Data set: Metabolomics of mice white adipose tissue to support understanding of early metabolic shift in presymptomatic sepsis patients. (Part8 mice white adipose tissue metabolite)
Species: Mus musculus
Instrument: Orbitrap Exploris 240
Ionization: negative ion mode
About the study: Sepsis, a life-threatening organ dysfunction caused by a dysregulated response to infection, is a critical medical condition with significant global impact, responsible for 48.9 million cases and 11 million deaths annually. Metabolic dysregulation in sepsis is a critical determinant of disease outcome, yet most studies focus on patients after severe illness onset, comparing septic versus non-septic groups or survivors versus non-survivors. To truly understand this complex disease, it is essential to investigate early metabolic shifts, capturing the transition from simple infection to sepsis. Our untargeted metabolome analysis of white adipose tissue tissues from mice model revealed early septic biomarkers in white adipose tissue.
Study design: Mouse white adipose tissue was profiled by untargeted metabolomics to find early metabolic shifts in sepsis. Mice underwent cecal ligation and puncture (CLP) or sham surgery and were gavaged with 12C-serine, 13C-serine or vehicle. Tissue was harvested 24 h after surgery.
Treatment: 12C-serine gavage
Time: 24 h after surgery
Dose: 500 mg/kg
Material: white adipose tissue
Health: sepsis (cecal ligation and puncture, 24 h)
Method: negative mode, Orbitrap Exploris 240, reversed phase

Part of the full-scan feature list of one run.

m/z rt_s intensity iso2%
163.978 506 4.2e4 -
157.863 506 3.8e4 -
174.951 506 3.6e4 -
102.957 506 3.3e4 -
164.895 506 3.2e4 -
311.223 506 2.7e4 -
466.816 507 7.8e4 -
608.735 507 3.7e4 -
485.069 507 3.7e4 -
204.974 507 3.2e4 -
542.822 508 1.1e5 -
511.828 508 5.4e4 -
166.994 508 3.3e4 -
602.765 508 3.1e4 -
620.764 508 1.1e5 -
299.234 508 9.1e4 -
219.950 508 8.7e4 -
235.858 508 6.9e4 -
453.787 508 6.0e4 -
228.908 508 5.9e4 -
673.742 508 4.3e4 -
126.905 508 3.5e4 -
860.677 508 3.4e4 -
179.903 508 2.7e4 -
440.886 509 6.6e4 -
497.849 509 4.0e4 -
314.848 509 3.8e4 -
83.931 509 3.6e4 -
297.925 509 3.5e4 -
159.008 509 3.0e4 -
283.856 510 5.5e4 -
344.864 510 3.1e4 -
174.865 510 2.8e4 -
91.912 510 1.3e5 -
387.287 510 1.1e5 -
180.906 510 8.4e4 -
309.857 510 5.5e4 -
133.904 510 3.9e4 -
187.097 510 3.5e4 -
538.801 510 3.4e4 -
203.074 510 3.1e4 -
343.893 510 2.9e4 -
260.902 510 2.8e4 -
192.929 511 1.4e5 -
517.968 511 1.1e5 -
190.934 511 6.9e4 -
479.066 511 6.5e4 -
119.033 511 3.9e4 -
186.934 511 3.6e4 -
191.946 511 2.7e4 -
401.123 512 9.7e4 -
615.041 512 7.1e4 -
411.078 512 6.6e4 -
339.807 512 6.0e4 -
524.775 512 5.2e4 -
468.817 512 3.7e4 -
388.874 512 1.4e5 -
174.908 512 9.0e4 -
473.836 512 8.6e4 -
589.762 512 6.5e4 -
324.835 512 6.1e4 -
276.874 512 4.6e4 -
518.831 512 3.2e4 -
305.910 512 3.1e4 -
128.871 512 2.9e4 -
193.857 513 6.1e4 -
672.780 513 4.3e4 -
171.947 513 4.3e4 -
256.921 513 4.2e4 -
176.910 514 1.1e5 -
616.769 514 4.8e4 -
297.925 514 4.0e4 -
130.984 514 3.4e4 -
748.723 514 3.4e4 -
274.960 514 3.2e4 -
443.084 514 7.3e4 -
309.153 514 4.3e4 -
214.926 514 3.6e4 -
426.103 514 3.4e4 -
221.940 514 3.0e4 -
199.894 514 2.8e4 -
328.827 515 1.4e5 -
303.913 515 1.4e5 -
240.872 515 1.3e5 -
238.937 515 1.1e5 -
233.861 515 8.7e4 -
122.894 515 8.3e4 -
382.131 515 6.9e4 -
511.793 515 5.7e4 -
194.924 515 5.7e4 -
172.909 515 5.1e4 -
324.881 515 4.8e4 -
505.801 515 4.4e4 -
143.932 515 4.3e4 -
793.691 515 4.1e4 -
647.046 515 4.0e4 -
398.887 515 3.6e4 -
143.935 516 1.4e5 -
123.878 516 1.1e5 -
371.901 516 1.1e5 -
247.902 516 9.9e4 -
131.951 516 8.5e4 -
130.936 516 8.1e4 -
242.887 516 7.8e4 -
136.902 516 7.1e4 -
200.859 516 7.1e4 -
433.128 516 6.9e4 -
183.856 516 5.6e4 -
88.933 516 5.5e4 -
241.914 516 5.0e4 -
511.071 516 4.9e4 -
197.902 516 4.9e4 -
295.882 516 4.8e4 -
269.877 516 4.8e4 -
222.901 516 4.7e4 -
147.947 516 4.1e4 -
83.931 516 4.1e4 -
204.974 516 3.6e4 -
579.058 516 3.5e4 -
117.000 516 3.4e4 -
124.891 516 3.2e4 -
91.912 516 1.4e5 -
230.843 516 1.1e5 -
209.834 516 1.1e5 -
212.911 516 7.1e4 -
184.856 516 5.4e4 -
165.933 516 4.6e4 -
171.886 516 4.6e4 -
358.841 516 4.5e4 -
182.902 516 3.4e4 -
146.884 516 3.3e4 -
673.743 516 3.0e4 -
347.841 516 2.8e4 -
216.864 517 7.6e4 -
536.805 517 5.9e4 -
103.920 517 5.8e4 -
106.944 517 5.1e4 -
446.161 517 4.5e4 -
288.936 517 4.0e4 -
251.915 517 2.8e4 -
611.718 517 2.7e4 -
686.753 518 1.1e5 -
233.155 518 5.6e4 -
175.961 518 5.4e4 -
496.790 518 3.8e4 -
357.922 518 3.7e4 -
223.951 518 3.2e4 -
202.929 518 2.7e4 -
170.910 518 7.4e4 -
104.929 518 4.2e4 -
191.932 519 6.5e4 -
121.923 519 3.9e4 -
756.740 519 3.7e4 -
519.778 519 3.4e4 -
271.874 519 3.2e4 -
324.846 519 3.0e4 -
195.874 520 9.4e4 -
656.715 520 7.7e4 -
222.950 520 7.1e4 -
375.843 520 6.5e4 -
484.834 520 4.9e4 -
93.909 520 4.7e4 -
498.785 520 4.5e4 -
237.931 520 4.2e4 -
517.779 520 3.7e4 -
403.849 520 3.4e4 -
407.879 520 3.3e4 -
119.033 520 3.0e4 -
608.736 520 2.9e4 -
556.817 520 2.9e4 -
236.929 520 1.2e5 -
293.885 520 1.1e5 -
406.847 520 6.6e4 -
523.774 520 4.9e4 -
126.874 520 4.3e4 -
141.868 520 3.5e4 -
261.900 520 2.8e4 -
214.867 521 1.3e5 -
352.853 521 1.2e5 -
161.850 521 1.2e5 -
223.901 521 1.1e5 -
114.918 521 1.0e5 -
525.808 521 7.7e4 -
302.912 521 6.3e4 -
327.906 521 3.2e4 -
132.923 521 3.0e4 -
157.863 521 2.9e4 -
159.897 522 1.3e5 -
524.849 522 1.2e5 -
325.833 522 7.2e4 -
207.976 522 5.6e4 -
206.855 522 5.1e4 -
738.767 522 4.9e4 -
576.862 522 4.3e4 -
224.909 522 4.1e4 -
573.789 522 3.9e4 -
321.872 522 3.3e4 -
477.778 522 3.1e4 -
187.842 522 3.1e4 -
672.781 522 3.0e4 -
458.161 522 8.6e4 -
448.132 522 8.1e4 -
190.888 522 6.5e4 -
604.792 522 5.1e4 -
669.749 522 4.5e4 -
654.805 522 4.3e4 -
302.874 522 3.7e4 -
187.873 522 3.6e4 -
223.901 523 9.6e4 -
275.906 523 8.2e4 -
526.851 523 6.8e4 -
592.836 523 6.7e4 -
294.880 523 5.0e4 -
327.831 523 4.9e4 -
266.896 523 4.4e4 -
530.792 523 4.4e4 -
426.829 523 3.6e4 -
436.132 523 3.4e4 -
748.725 523 3.3e4 -
136.906 523 3.0e4 -
378.918 524 1.1e5 -
226.900 524 8.2e4 -
209.919 524 4.5e4 -
480.811 524 3.9e4 -
346.863 524 3.6e4 -
178.904 524 3.6e4 -
87.925 524 3.2e4 -
216.871 524 3.2e4 -
598.780 524 3.0e4 -
462.805 524 9.9e4 -
219.951 524 9.5e4 -
310.931 524 8.6e4 -
754.740 524 5.8e4 -
507.876 524 3.1e4 -
468.816 524 3.1e4 -
544.818 525 5.0e4 -
624.754 525 4.6e4 -
497.850 525 4.1e4 -
365.884 525 3.4e4 -
556.764 525 6.2e4 -
160.893 525 5.3e4 -
256.921 525 2.8e4 -
175.910 526 6.0e4 -
158.939 526 3.4e4 -
380.922 526 3.2e4 -
390.907 527 1.2e5 -
92.920 527 9.3e4 -
301.214 527 5.9e4 -
94.917 527 2.9e4 -
761.198 527 1.3e5 -
692.204 527 1.1e5 -
528.279 527 9.9e4 -
217.953 527 8.2e4 -
562.181 527 7.7e4 -
494.228 528 1.4e5 -
647.205 528 1.3e5 -
936.518 528 1.3e5 -
615.194 528 1.1e5 -
300.920 528 1.1e5 -
353.200 528 9.6e4 -
248.922 528 9.5e4 -
569.306 528 9.4e4 -
203.074 528 9.1e4 -
621.224 528 8.9e4 -
611.156 528 8.8e4 -
185.947 528 8.3e4 -
442.166 528 7.9e4 -
726.150 528 7.1e4 -
239.067 528 6.5e4 -
293.179 528 5.5e4 -
503.199 528 5.2e4 -
357.911 528 4.6e4 -
229.937 529 1.3e5 -
530.204 529 1.3e5 -
146.966 529 1.1e5 -
561.232 529 1.1e5 -
554.196 529 1.0e5 -
566.242 529 1.0e5 -
948.484 529 1.0e5 -
102.828 529 9.9e4 -
669.162 529 9.4e4 -
326.188 529 8.9e4 -
131.944 529 8.4e4 -
881.576 529 8.3e4 -
907.570 529 7.8e4 -
524.209 529 7.2e4 -
935.512 529 7.1e4 -
593.273 529 6.1e4 -
553.877 529 5.2e4 -
187.098 529 5.2e4 -
945.522 529 1.3e5 -
574.144 529 1.2e5 -
687.194 529 9.8e4 -
495.267 529 8.5e4 -
666.225 529 8.4e4 -
727.150 529 7.9e4 -
551.197 529 7.6e4 -
574.225 529 7.5e4 -
152.978 529 5.9e4 -
126.905 529 5.5e4 -
141.936 529 5.3e4 -
715.165 529 5.2e4 -
186.113 529 4.9e4 -
391.907 529 4.8e4 -
580.221 530 1.4e5 -
715.201 530 1.4e5 -
555.196 530 1.3e5 -
509.235 530 1.2e5 -
793.135 530 1.2e5 -
647.132 530 1.1e5 -
572.147 530 1.1e5 -
705.167 530 9.2e4 -
313.164 530 9.2e4 -
404.954 530 7.3e4 -
349.867 530 7.1e4 -
396.146 530 5.9e4 -
455.188 531 1.4e5 -
143.952 531 1.3e5 -
755.181 531 9.0e4 -
677.239 531 8.7e4 -
394.152 531 1.5e5 -
255.929 531 1.4e5 -
436.132 531 1.2e5 -
297.925 531 5.0e4 -
377.161 532 1.1e5 -
133.906 532 9.7e4 -
445.149 532 9.4e4 -
384.874 532 4.5e4 -
102.934 533 8.7e4 -
118.993 533 4.1e4 -
223.901 533 1.0e5 -
524.776 533 3.8e4 -
474.781 534 4.2e4 -
147.939 534 2.8e4 -
362.941 535 5.4e4 -
544.818 535 4.4e4 -
314.848 535 3.6e4 -
576.862 535 3.3e4 -
624.708 535 3.2e4 -
131.944 535 4.4e4 -
747.691 535 4.1e4 -
346.863 535 3.8e4 -
256.921 535 3.4e4 -
468.816 535 3.2e4 -
790.695 535 3.1e4 -
598.854 535 3.1e4 -
462.878 536 7.8e4 -
279.164 536 7.2e4 -
174.926 536 4.1e4 -
165.844 536 3.9e4 -
294.880 536 3.6e4 -
778.710 536 2.8e4 -
530.025 537 1.2e5 -
600.008 537 8.6e4 -
511.962 537 7.0e4 -
518.041 537 6.3e4 -
503.067 537 5.4e4 -
200.859 537 4.5e4 -
124.891 537 4.4e4 -
121.905 537 3.8e4 -
149.004 537 3.8e4 -
218.952 537 3.5e4 -
216.870 537 3.5e4 -
285.853 537 3.3e4 -
324.908 537 3.0e4 -
498.785 537 4.6e4 -
305.910 537 3.7e4 -
417.849 537 3.6e4 -
624.754 537 3.5e4 -
299.824 537 3.5e4 -
507.876 537 3.0e4 -
187.873 537 2.7e4 -
515.823 538 3.9e4 -
480.793 538 3.0e4 -
141.868 538 2.8e4 -
147.935 538 2.8e4 -
396.146 539 1.2e5 -
447.144 539 1.2e5 -
457.099 539 1.1e5 -
525.087 539 9.5e4 -
593.074 539 7.4e4 -
661.062 539 7.4e4 -
603.030 539 4.0e4 -
162.934 539 3.9e4 -
573.788 539 3.5e4 -
251.938 539 3.4e4 -
611.717 539 3.2e4 -
75.009 539 3.1e4 -
517.779 539 4.5e4 -
204.897 539 4.4e4 -
222.901 539 3.9e4 -
227.902 539 3.9e4 -
342.854 539 3.9e4 -
164.895 539 3.1e4 -
673.742 539 2.9e4 -
347.841 539 2.8e4 -
348.839 539 2.8e4 -
320.833 539 2.8e4 -
223.900 540 1.1e5 -
515.131 540 4.9e4 -
